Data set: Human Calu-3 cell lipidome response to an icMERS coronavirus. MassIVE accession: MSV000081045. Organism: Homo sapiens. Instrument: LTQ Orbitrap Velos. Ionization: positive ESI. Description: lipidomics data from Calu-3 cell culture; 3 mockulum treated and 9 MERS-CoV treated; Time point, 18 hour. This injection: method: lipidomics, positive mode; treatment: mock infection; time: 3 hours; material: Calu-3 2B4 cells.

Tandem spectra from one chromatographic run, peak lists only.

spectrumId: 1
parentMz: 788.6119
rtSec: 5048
ProductMz, height
183.9695, 100
552.6340, 16
603.7592, 14
647.7502, 8
703.7514, 7
728.5707, 8
729.7351, 18
769.9471, 11
770.6310, 21
771.6495, 14
//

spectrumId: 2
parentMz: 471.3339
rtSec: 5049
ProductMz, height
271.3311, 27
330.3071, 32
383.2699, 24
387.0756, 40
389.2250, 21
411.1883, 35
413.2278, 38
441.0999, 23
453.3711, 100
454.3774, 35
//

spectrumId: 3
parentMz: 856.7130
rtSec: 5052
ProductMz, height
183.9493, 100
573.6412, 15
574.5781, 19
599.5449, 19
600.7037, 31
771.6337, 12
796.7503, 38
797.6609, 77
837.9962, 13
838.8825, 16
//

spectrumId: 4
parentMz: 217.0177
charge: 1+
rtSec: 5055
ProductMz, height
83.1181, 4
129.0045, 4
130.0315, 7
155.0345, 29
157.0351, 100
158.0458, 3
173.0630, 64
175.0740, 4
189.2019, 16
199.1844, 26
//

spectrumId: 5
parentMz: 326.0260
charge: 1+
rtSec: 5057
ProductMz, height
222.9937, 3
223.9778, 3
224.9788, 35
233.0356, 2
248.9727, 1
266.0053, 42
266.9893, 100
//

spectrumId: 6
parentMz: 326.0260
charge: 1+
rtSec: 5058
ProductMz, height
224.9821, 9
252.1726, 15
266.1947, 53
267.1875, 65
268.2053, 20
280.2417, 10
282.2428, 10
291.2713, 18
308.3282, 100
309.2018, 35
//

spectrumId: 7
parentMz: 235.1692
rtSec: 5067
ProductMz, height
108.9266, 1
114.9522, 4
116.9677, 1
130.9837, 1
132.9628, 10
156.9993, 10
175.0098, 2
179.1067, 9
193.0204, 31
235.1689, 100
//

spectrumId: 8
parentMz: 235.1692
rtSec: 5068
ProductMz, height
112.9867, 9
133.0963, 9
135.1096, 9
175.1277, 10
176.0838, 15
177.0739, 15
178.9920, 22
189.1242, 25
192.9740, 98
217.1442, 100
//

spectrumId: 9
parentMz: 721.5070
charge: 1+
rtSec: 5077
ProductMz, height
184.0104, 81
185.1178, 21
519.5222, 21
580.6239, 22
597.6686, 26
636.4595, 32
661.6167, 83
663.7702, 55
703.7127, 100
704.8028, 74
//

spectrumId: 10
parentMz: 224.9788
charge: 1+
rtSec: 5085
ProductMz, height
123.0178, 5
125.1632, 3
151.1901, 6
156.1822, 3
168.1302, 3
179.1249, 13
183.0734, 20
184.0354, 6
207.0899, 100
208.2278, 4
//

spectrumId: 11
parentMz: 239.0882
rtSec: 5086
ProductMz, height
133.1414, 11
178.9593, 100
181.0740, 14
193.1530, 15
195.0227, 15
196.1097, 27
196.9984, 76
203.1498, 13
221.1450, 92
222.1409, 17
//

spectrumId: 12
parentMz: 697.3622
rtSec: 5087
ProductMz, height
311.3043, 100
323.3929, 48
339.7393, 22
599.6337, 42
612.4576, 23
637.2930, 28
639.4974, 51
678.6950, 60
679.7207, 97
680.5716, 73
//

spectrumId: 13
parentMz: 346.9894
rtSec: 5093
ProductMz, height
97.0056, 15
149.1651, 21
275.9162, 13
287.2463, 14
289.0402, 26
301.3293, 14
303.2387, 15
319.2260, 21
329.2075, 100
330.0097, 18
//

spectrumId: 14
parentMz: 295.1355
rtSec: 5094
ProductMz, height
95.0846, 38
123.0796, 29
138.0010, 47
179.0269, 100
207.0989, 80
235.1332, 31
259.2050, 30
277.1384, 55
277.1739, 48
277.2097, 47
//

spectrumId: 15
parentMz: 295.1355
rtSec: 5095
ProductMz, height
123.0575, 9
139.1161, 6
178.9915, 8
223.0366, 6
235.1946, 12
237.1608, 13
239.2088, 11
253.2009, 12
259.2122, 10
277.2459, 100
//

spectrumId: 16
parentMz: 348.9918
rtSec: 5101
ProductMz, height
195.0890, 11
267.0718, 36
288.9632, 25
291.1310, 13
291.7950, 9
303.2778, 15
305.2671, 14
313.1526, 11
331.2537, 100
341.0973, 12
//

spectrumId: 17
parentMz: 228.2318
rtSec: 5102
ProductMz, height
58.0472, 10
112.0989, 9
128.0953, 61
168.0124, 52
169.1694, 13
170.1980, 38
186.0460, 27
200.2287, 11
210.2283, 100
211.2393, 51
//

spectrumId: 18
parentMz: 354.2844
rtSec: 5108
ProductMz, height
97.0855, 2
103.0441, 100
175.1389, 80
273.2536, 2
292.2614, 3
294.3271, 8
295.2806, 4
319.2917, 3
336.3023, 33
337.2806, 42
//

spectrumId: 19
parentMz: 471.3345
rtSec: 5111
ProductMz, height
253.2239, 33
271.2995, 41
330.2190, 28
383.2273, 38
389.1178, 32
411.3879, 58
413.2804, 35
453.4094, 100
454.3447, 47
463.1938, 32
//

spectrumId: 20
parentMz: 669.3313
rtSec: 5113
ProductMz, height
283.3334, 100
295.3253, 59
339.9980, 25
542.4884, 17
608.6841, 18
609.5587, 38
611.0256, 76
650.6913, 30
651.6293, 98
652.5515, 54
//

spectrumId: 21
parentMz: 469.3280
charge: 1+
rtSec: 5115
ProductMz, height
329.1408, 26
330.2119, 3
337.2366, 3
409.2853, 4
411.2804, 4
450.4702, 3
451.4669, 13
452.4726, 6
461.0264, 3
469.3257, 100
//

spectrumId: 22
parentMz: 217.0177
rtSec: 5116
ProductMz, height
71.9638, 4
115.0643, 4
129.0736, 6
145.0645, 4
155.0669, 33
157.0534, 100
173.0222, 69
175.1001, 10
183.0729, 8
199.1339, 60
//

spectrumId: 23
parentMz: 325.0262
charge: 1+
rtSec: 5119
ProductMz, height
153.0698, 4
215.0254, 2
222.9933, 4
223.9784, 6
224.9788, 77
229.1009, 2
233.0358, 6
251.0462, 3
266.0055, 36
266.9893, 100
//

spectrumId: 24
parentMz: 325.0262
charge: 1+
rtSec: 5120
ProductMz, height
152.1623, 9
182.0421, 11
251.2953, 10
252.1467, 9
265.9769, 100
267.1402, 21
268.1893, 22
282.1776, 9
308.3099, 94
309.3588, 36
//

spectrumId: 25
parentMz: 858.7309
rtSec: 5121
ProductMz, height
184.0154, 100
594.7392, 6
601.7382, 4
796.5196, 3
798.7086, 3
799.6860, 5
800.9301, 3
840.0798, 3
840.7809, 11
841.7663, 7
//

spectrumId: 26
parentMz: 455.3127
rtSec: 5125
ProductMz, height
267.0463, 21
295.1690, 16
329.2763, 24
370.2034, 21
371.0887, 22
373.1979, 59
395.3928, 36
397.2881, 26
437.3746, 100
438.3766, 33
//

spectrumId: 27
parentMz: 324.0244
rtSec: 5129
ProductMz, height
93.9984, 1
109.1016, 1
222.9767, 49
223.9789, 2
238.9998, 6
264.0031, 33
264.9871, 100
265.9893, 3
298.7692, 1
306.1693, 2
//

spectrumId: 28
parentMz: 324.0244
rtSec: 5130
ProductMz, height
209.1255, 19
239.0708, 15
246.1604, 24
252.2962, 18
264.1620, 45
265.1006, 49
278.1972, 16
305.3124, 60
306.1873, 100
307.0867, 72
//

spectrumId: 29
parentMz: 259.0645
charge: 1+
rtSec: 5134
ProductMz, height
122.9650, 26
141.1200, 10
156.9589, 23
177.0779, 16
199.1947, 46
215.1277, 19
217.0587, 75
224.1698, 11
241.1970, 100
242.2888, 28
//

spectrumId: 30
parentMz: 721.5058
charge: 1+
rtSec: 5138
ProductMz, height
184.0345, 46
537.5986, 20
607.5604, 21
637.3099, 26
647.6690, 40
661.4725, 100
702.7516, 42
703.6618, 96
704.7542, 40
712.2682, 18
//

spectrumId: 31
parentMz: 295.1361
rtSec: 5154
ProductMz, height
109.1004, 66
138.0009, 69
178.9724, 43
179.0271, 100
207.0993, 73
221.1171, 38
237.0569, 38
237.1097, 52
277.1384, 74
277.2079, 68
//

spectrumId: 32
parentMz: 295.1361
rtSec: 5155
ProductMz, height
123.0865, 6
139.0318, 7
151.0544, 8
165.2054, 6
177.1041, 6
235.1413, 24
237.0903, 8
249.2078, 11
259.2187, 17
277.3182, 100
//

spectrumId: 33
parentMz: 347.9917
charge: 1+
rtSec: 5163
ProductMz, height
163.2010, 53
195.1321, 65
207.2639, 63
243.2607, 65
267.1177, 80
289.1352, 100
291.3372, 98
321.2035, 70
330.3671, 55
332.2591, 84
//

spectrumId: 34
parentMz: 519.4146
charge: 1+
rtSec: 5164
ProductMz, height
403.2219, 11
434.2258, 13
437.2820, 14
459.3699, 40
461.4368, 35
465.5153, 7
483.4771, 14
501.4789, 100
502.5352, 26
511.0970, 7
//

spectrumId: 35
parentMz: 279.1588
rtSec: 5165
ProductMz, height
123.0807, 24
134.0831, 26
135.0786, 26
149.0232, 100
151.8409, 20
191.1036, 26
224.1867, 22
261.2175, 46
267.7250, 21
//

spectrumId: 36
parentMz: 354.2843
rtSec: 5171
ProductMz, height
103.0286, 100
145.0256, 2
175.0563, 58
194.0359, 3
269.0968, 3
280.2044, 2
294.2488, 5
295.1661, 2
336.2332, 13
337.2133, 32
//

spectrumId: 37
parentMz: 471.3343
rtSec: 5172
ProductMz, height
270.1034, 14
329.2874, 19
330.2220, 16
383.3028, 17
385.2234, 16
386.3144, 25
389.2159, 19
411.4151, 42
435.5340, 13
453.4843, 100
//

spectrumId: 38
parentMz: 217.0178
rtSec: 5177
ProductMz, height
129.1488, 22
147.1766, 13
155.1608, 81
157.1370, 99
158.0417, 19
159.1504, 12
173.2259, 100
175.1097, 41
189.1213, 16
199.1417, 82
//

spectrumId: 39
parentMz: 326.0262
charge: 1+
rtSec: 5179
ProductMz, height
137.0640, 8
138.1025, 8
193.0927, 9
238.1903, 9
266.0920, 83
267.0573, 21
280.3315, 15
308.2796, 100
309.2601, 14
318.2043, 17
//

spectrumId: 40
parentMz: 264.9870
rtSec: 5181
ProductMz, height
80.9924, 3
95.0645, 8
149.1448, 10
151.1816, 3
163.1504, 8
177.0795, 11
205.2097, 4
229.1833, 4
246.1209, 5
247.2396, 100
//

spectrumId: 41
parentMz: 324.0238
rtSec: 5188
ProductMz, height
220.1772, 11
252.1318, 10
264.1134, 21
264.9624, 17
266.1806, 11
281.1772, 15
282.0783, 10
305.3251, 22
306.3822, 100
307.3245, 27
//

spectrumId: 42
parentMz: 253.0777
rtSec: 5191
ProductMz, height
168.9166, 14
193.0244, 68
195.0667, 18
196.1212, 6
207.0916, 14
210.9744, 100
217.0731, 11
225.2050, 6
235.1623, 91
236.1776, 9
//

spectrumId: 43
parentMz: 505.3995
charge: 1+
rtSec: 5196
ProductMz, height
417.4641, 23
421.6699, 17
423.1575, 20
443.5329, 31
445.2375, 81
447.3023, 26
462.8322, 29
469.5070, 24
488.4908, 87
496.9002, 100
//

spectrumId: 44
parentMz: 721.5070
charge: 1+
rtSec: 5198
ProductMz, height
184.0656, 49
609.5305, 22
633.5801, 29
636.5941, 25
639.4282, 30
661.6650, 58
663.5464, 20
691.2493, 20
703.6993, 100
704.5466, 20
//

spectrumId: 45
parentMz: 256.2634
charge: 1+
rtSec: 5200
ProductMz, height
156.1322, 13
180.9847, 16
194.1502, 16
196.1870, 57
198.0404, 16
201.2577, 14
210.1310, 9
220.2435, 15
238.2022, 100
239.1528, 67
//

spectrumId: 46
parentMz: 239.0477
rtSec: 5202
ProductMz, height
116.9679, 43
117.9712, 15
138.0005, 48
162.0007, 25
179.0270, 79
180.9952, 38
182.1540, 17
195.0364, 12
196.0396, 62
197.0410, 100
//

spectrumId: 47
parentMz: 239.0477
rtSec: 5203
ProductMz, height
178.9794, 100
179.9852, 14
181.1323, 9
182.1132, 10
195.0070, 20
196.0836, 38
197.0693, 53
203.2141, 12
221.2157, 90
222.2231, 13
//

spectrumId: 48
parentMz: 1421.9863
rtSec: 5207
ProductMz, height
1173.3480, 91
1234.2001, 80
1349.3560, 64
1352.1562, 80
1360.8518, 100
1374.2994, 82
1375.6276, 70
1378.0337, 75
1403.7137, 79
1404.3654, 68
//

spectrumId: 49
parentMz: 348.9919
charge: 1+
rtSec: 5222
ProductMz, height
156.9739, 10
179.0076, 12
195.1958, 11
252.1941, 10
267.0422, 20
289.1837, 21
291.2876, 15
307.2629, 11
331.4126, 100
332.3068, 24
//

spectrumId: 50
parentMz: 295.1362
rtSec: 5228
ProductMz, height
123.0808, 48
138.0002, 42
178.9736, 64
179.0270, 100
180.9157, 37
207.0995, 83
218.0300, 28
235.1299, 51
237.1085, 41
277.2116, 80
//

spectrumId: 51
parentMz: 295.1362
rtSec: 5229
ProductMz, height
123.1369, 7
179.0677, 8
221.1532, 7
235.1954, 16
237.1588, 13
241.2873, 7
253.1382, 13
259.2435, 16
277.2516, 100
278.2056, 10
//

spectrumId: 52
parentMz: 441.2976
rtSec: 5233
ProductMz, height
283.2266, 20
309.2543, 29
353.2819, 23
357.1573, 17
369.2828, 14
381.3698, 37
383.0870, 53
405.4399, 18
423.4014, 100
424.3924, 15
//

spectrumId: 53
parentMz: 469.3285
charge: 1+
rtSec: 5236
ProductMz, height
267.1596, 5
329.1990, 100
330.2312, 5
337.2927, 5
395.4703, 5
409.2237, 21
411.1133, 6
450.4397, 7
451.4238, 33
452.5440, 20
//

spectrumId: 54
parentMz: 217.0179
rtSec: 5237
ProductMz, height
59.0744, 6
97.0459, 9
121.1343, 27
147.0357, 7
155.0818, 61
157.0911, 77
157.8604, 12
159.0633, 10
173.1807, 92
199.1935, 100
//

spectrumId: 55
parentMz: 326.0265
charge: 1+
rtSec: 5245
ProductMz, height
137.8870, 7
238.2337, 17
264.1552, 7
266.1565, 51
267.0365, 13
268.2176, 16
282.2590, 8
290.3432, 8
308.2233, 100
309.1283, 22
//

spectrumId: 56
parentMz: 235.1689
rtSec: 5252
ProductMz, height
133.1637, 7
147.1267, 8
161.1597, 16
175.2036, 26
176.9576, 12
179.2130, 13
193.0435, 100
199.1723, 8
207.2087, 9
218.0551, 26
//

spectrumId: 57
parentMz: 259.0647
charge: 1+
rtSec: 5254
ProductMz, height
126.9362, 9
155.0762, 9
177.0624, 10
185.0944, 19
187.0362, 9
215.1898, 10
217.1341, 40
227.1337, 25
241.2683, 100
242.1775, 22
//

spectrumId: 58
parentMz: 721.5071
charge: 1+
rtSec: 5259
ProductMz, height
184.1262, 71
623.2737, 24
636.5825, 47
639.3283, 28
661.5912, 65
662.5899, 21
663.4868, 33
685.8370, 28
703.7695, 100
704.6532, 37
//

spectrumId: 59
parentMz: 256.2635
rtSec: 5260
ProductMz, height
137.1303, 16
196.1974, 25
197.1252, 9
198.0307, 7
211.1489, 9
214.2338, 30
215.2300, 10
223.2542, 7
238.1731, 100
239.1227, 66
//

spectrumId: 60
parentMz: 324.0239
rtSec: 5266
ProductMz, height
164.1198, 9
180.0899, 12
212.2457, 8
264.1711, 25
265.2353, 8
268.2174, 8
281.2850, 11
289.2751, 10
306.3393, 100
307.2892, 31
//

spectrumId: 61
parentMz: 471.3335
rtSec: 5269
ProductMz, height
271.3265, 34
330.3360, 27
383.3255, 31
386.1451, 24
387.1289, 24
389.1329, 30
397.4366, 25
411.3611, 53
453.4984, 100
454.4796, 56
//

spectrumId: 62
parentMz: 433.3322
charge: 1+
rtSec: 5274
ProductMz, height
93.0751, 3
98.9838, 100
104.9920, 30
149.0234, 39
184.8805, 4
186.9949, 16
193.1264, 4
210.9514, 4
224.7973, 4
286.6832, 3
//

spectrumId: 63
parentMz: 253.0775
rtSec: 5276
ProductMz, height
137.0343, 9
147.1635, 7
153.0824, 9
168.9393, 11
192.8903, 83
195.0573, 8
196.1398, 7
210.9840, 100
217.2026, 15
235.1027, 95
//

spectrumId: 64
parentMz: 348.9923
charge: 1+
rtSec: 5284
ProductMz, height
123.0928, 8
141.1091, 8
252.2051, 8
267.0497, 36
289.1567, 23
291.2696, 9
303.2400, 11
304.1523, 9
312.3710, 8
331.3481, 100
//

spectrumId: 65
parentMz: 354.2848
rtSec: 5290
ProductMz, height
102.9912, 100
175.0261, 61
197.1620, 3
269.0668, 5
272.0175, 5
280.1243, 3
295.1752, 5
296.1542, 4
336.2924, 18
337.2804, 31
//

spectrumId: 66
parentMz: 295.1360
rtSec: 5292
ProductMz, height
123.0591, 7
177.0500, 7
179.0941, 11
207.1385, 10
235.1612, 6
237.1530, 14
239.1775, 15
259.2075, 10
277.1837, 100
278.2022, 13
//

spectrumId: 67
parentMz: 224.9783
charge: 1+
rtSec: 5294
ProductMz, height
137.1201, 6
142.0747, 8
153.1633, 5
165.1880, 4
179.1989, 11
182.2309, 10
184.0520, 7
197.1672, 9
207.0869, 100
208.0612, 18
//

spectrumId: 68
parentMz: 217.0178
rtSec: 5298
ProductMz, height
115.0757, 15
134.8615, 14
155.0533, 68
157.1158, 95
158.0244, 33
161.1236, 28
173.0754, 61
175.0102, 32
199.1773, 100
199.9979, 15
//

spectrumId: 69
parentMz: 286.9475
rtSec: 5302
ProductMz, height
104.9919, 100
124.9995, 3
177.0672, 25
177.9318, 3
204.9558, 3
205.0450, 6
224.9654, 4
226.0325, 2
247.2343, 2
//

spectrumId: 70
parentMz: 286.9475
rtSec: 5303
ProductMz, height
104.9441, 77
177.1153, 22
199.0956, 17
205.0991, 25
227.1313, 36
229.0854, 17
243.2403, 22
252.1989, 20
269.2422, 100
270.2997, 40
//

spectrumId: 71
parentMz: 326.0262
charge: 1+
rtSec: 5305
ProductMz, height
150.9862, 8
228.1316, 7
266.1011, 64
267.1770, 38
268.2954, 9
281.1352, 11
284.1773, 14
291.3113, 16
308.2690, 100
309.2490, 14
//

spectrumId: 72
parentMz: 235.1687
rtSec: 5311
ProductMz, height
112.9848, 9
125.0992, 8
135.0472, 7
138.0126, 7
175.0748, 28
177.1028, 19
179.1490, 27
189.1856, 12
193.0029, 100
217.1338, 42
//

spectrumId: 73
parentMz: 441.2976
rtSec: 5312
ProductMz, height
283.1547, 13
301.2685, 13
315.2813, 20
359.1115, 22
367.2791, 23
381.2988, 50
382.3347, 14
383.3550, 41
385.1487, 17
423.3597, 100
//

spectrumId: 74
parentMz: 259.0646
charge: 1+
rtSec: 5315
ProductMz, height
156.9720, 23
171.0873, 9
176.9172, 43
199.1530, 33
200.1685, 15
207.2622, 9
215.1474, 14
217.1887, 53
241.2136, 100
242.1211, 15
//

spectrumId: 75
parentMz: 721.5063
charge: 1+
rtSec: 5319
ProductMz, height
184.0510, 43
547.4022, 24
574.8083, 23
623.6443, 21
636.4261, 29
661.5156, 100
663.4427, 22
686.7287, 22
703.7000, 81
704.6143, 29
//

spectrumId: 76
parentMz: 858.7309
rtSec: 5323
ProductMz, height
184.0666, 100
771.2301, 6
773.8270, 6
798.7874, 8
799.6062, 6
800.7435, 6
801.9085, 5
813.8892, 5
840.9809, 10
841.9601, 6
//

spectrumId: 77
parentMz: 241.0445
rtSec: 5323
ProductMz, height
139.9682, 24
139.9973, 83
163.9684, 22
163.9973, 39
180.9946, 16
181.0238, 73
181.9790, 100
182.9919, 48
199.0344, 8
213.9927, 7
//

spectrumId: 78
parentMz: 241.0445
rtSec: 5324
ProductMz, height
135.0804, 8
153.1413, 9
181.0822, 98
182.0720, 90
183.1174, 16
195.1744, 18
199.1213, 12
205.2279, 23
223.2772, 100
224.2128, 7
//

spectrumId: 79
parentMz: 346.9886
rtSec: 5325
ProductMz, height
105.0436, 13
123.0506, 18
228.9977, 16
259.1005, 21
271.2313, 16
287.1717, 40
301.3446, 27
311.3623, 15
318.3578, 16
329.3789, 100
//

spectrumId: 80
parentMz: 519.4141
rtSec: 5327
ProductMz, height
349.1506, 9
434.2016, 9
437.1920, 15
445.3369, 9
459.4713, 50
461.2844, 24
473.5280, 10
475.2051, 10
501.5175, 100
502.4022, 15
//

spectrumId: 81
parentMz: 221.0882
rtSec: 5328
ProductMz, height
104.9681, 3
118.9836, 40
160.9268, 20
161.0305, 31
161.9293, 8
165.0549, 5
179.0410, 12
179.1068, 5
203.1417, 3
221.0880, 100
//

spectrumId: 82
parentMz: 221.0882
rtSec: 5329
ProductMz, height
85.0611, 8
96.0971, 9
125.0262, 9
161.0421, 15
165.1419, 33
175.1293, 37
177.0715, 33
179.1116, 17
185.1553, 9
203.2374, 100
//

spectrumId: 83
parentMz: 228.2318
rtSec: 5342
ProductMz, height
126.0750, 19
128.0879, 100
168.0139, 37
169.0329, 29
170.1726, 42
175.1379, 19
193.1830, 30
208.8359, 11
210.1310, 72
211.2031, 59
//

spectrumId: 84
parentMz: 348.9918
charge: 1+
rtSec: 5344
ProductMz, height
195.1721, 14
223.1299, 18
261.1714, 17
267.0644, 15
289.0213, 38
291.1101, 12
313.3137, 23
331.3101, 100
332.1390, 17
340.2674, 27
//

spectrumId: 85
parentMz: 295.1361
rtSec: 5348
ProductMz, height
109.1010, 51
123.0415, 44
137.1078, 33
138.0011, 76
178.9724, 53
179.0260, 100
207.0984, 81
221.1167, 39
277.1407, 67
277.2032, 52
//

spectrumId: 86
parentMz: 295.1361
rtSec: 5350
ProductMz, height
123.1058, 11
159.1610, 9
221.1808, 10
235.1986, 16
237.2237, 18
249.1863, 9
259.3163, 10
263.2416, 9
277.1586, 100
278.2166, 14
//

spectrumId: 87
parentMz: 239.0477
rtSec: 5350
ProductMz, height
116.9679, 39
117.9710, 16
138.0003, 59
162.0004, 29
179.0269, 92
180.9951, 40
182.1539, 19
195.0359, 16
196.0395, 59
197.0408, 100
//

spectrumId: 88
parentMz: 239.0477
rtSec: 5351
ProductMz, height
123.0352, 8
133.0491, 12
177.1070, 8
178.9842, 100
193.1070, 7
196.0724, 28
197.0292, 42
203.1234, 11
221.1411, 74
222.0959, 8
//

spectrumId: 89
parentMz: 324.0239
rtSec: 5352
ProductMz, height
208.0870, 12
239.0546, 19
264.2477, 25
265.0776, 27
266.2069, 15
279.2128, 12
282.1761, 21
305.3024, 35
306.2519, 100
307.2247, 34
//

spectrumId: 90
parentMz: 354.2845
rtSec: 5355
ProductMz, height
103.0029, 100
175.0735, 58
177.2205, 2
222.1887, 3
267.0142, 6
268.9374, 3
295.2659, 2
309.3103, 2
336.2998, 21
337.3151, 44
//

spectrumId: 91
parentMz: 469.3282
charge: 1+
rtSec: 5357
ProductMz, height
253.1649, 5
329.2290, 100
330.2567, 10
337.2894, 5
384.2996, 6
387.2257, 10
409.2859, 33
411.2871, 10
451.2750, 43
452.2820, 9
//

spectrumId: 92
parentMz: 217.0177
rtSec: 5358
ProductMz, height
115.0411, 22
141.0117, 7
143.0442, 11
147.1514, 17
155.0611, 44
157.1092, 91
171.1797, 8
173.0722, 63
182.9849, 8
199.1689, 100
//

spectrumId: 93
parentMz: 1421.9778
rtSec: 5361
ProductMz, height
461.4174, 49
1116.0884, 49
1248.3785, 41
1278.9189, 57
1322.3135, 61
1336.5137, 39
1359.1746, 66
1381.0579, 43
1386.1754, 41
1403.2046, 100
//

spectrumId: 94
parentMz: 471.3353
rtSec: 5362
ProductMz, height
271.2449, 36
329.2588, 33
341.2740, 30
383.2800, 45
386.2232, 29
389.2013, 34
411.2959, 40
413.2792, 56
453.4097, 100
454.4091, 48
//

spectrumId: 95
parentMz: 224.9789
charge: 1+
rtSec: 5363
ProductMz, height
122.9777, 13
133.1243, 7
165.1405, 7
179.1931, 25
182.1646, 15
183.0480, 15
184.0203, 9
189.1201, 19
207.1726, 100
208.1933, 17
//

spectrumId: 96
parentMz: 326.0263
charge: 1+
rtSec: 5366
ProductMz, height
265.9261, 97
267.0203, 37
269.2995, 16
282.2078, 21
284.1124, 19
289.2964, 14
294.0965, 16
307.3641, 37
308.2339, 100
309.2490, 40
//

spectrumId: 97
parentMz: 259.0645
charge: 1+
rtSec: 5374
ProductMz, height
156.9203, 20
177.0810, 46
200.0268, 33
201.1508, 15
215.2236, 21
217.0365, 66
223.0854, 11
231.1503, 24
241.1582, 100
241.9981, 36
//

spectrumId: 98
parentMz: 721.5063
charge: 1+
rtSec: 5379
ProductMz, height
184.1026, 40
612.2523, 19
635.7728, 24
639.6424, 38
660.8088, 22
661.6401, 42
663.6456, 30
702.8657, 22
703.7499, 100
704.8678, 25
//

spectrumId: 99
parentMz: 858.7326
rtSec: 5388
ProductMz, height
184.0005, 100
574.4068, 10
601.3121, 5
773.6205, 8
798.5938, 15
799.8601, 11
801.0410, 5
823.6910, 5
840.6281, 24
841.5900, 14
//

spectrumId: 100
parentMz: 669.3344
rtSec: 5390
ProductMz, height
283.2903, 45
295.2888, 54
311.3472, 100
513.2969, 19
584.6609, 30
595.4810, 20
609.5718, 57
611.1152, 45
651.5885, 55
652.2997, 55
//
